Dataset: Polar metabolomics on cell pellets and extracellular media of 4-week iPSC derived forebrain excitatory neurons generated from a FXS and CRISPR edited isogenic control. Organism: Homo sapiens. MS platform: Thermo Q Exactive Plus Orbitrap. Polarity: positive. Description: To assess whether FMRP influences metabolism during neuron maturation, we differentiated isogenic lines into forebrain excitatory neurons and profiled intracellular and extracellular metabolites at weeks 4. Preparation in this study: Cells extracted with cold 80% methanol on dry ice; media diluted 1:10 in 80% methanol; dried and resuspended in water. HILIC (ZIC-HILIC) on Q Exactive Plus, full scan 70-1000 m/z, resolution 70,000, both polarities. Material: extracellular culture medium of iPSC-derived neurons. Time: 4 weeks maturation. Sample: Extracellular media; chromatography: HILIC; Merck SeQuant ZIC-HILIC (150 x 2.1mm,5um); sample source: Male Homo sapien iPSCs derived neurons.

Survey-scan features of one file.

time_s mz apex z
16 98.072 1.4e6 -
17 104.107 9.0e5 -
17 114.092 8.6e5 -
27 98.072 1.6e6 -
27 131.118 1.4e6 -
27 122.072 8.2e5 -
29 97.076 1.7e6 -
35 114.092 8.8e5 -
39 114.067 9.7e5 -
43 88.076 3.2e6 -
51 88.076 3.0e6 -
53 73.077 2.2e6 -
53 98.072 1.7e6 -
53 131.118 1.5e6 -
53 112.087 1.2e6 -
53 114.092 9.2e5 -
53 104.107 8.9e5 1
74 88.076 3.4e6 -
75 123.056 1.4e6 -
79 171.113 1.6e6 -
88 123.055 1.5e6 -
95 123.056 1.4e6 -
100 171.149 2.7e6 -
101 114.067 1.1e6 -
107 74.097 3.0e6 -
111 116.144 1.5e6 -
116 73.077 1.9e6 1
117 88.076 3.6e6 -
117 74.097 3.2e6 -
117 628.195 2.6e6 1
117 702.213 2.4e6 1
117 776.232 2.1e6 1
117 554.176 1.8e6 1
117 850.251 1.5e6 1
117 924.269 9.1e5 -
117 925.270 8.8e5 1
117 114.092 8.7e5 -
118 371.101 2.0e6 1
118 223.063 1.0e6 -
120 536.165 1.2e6 -
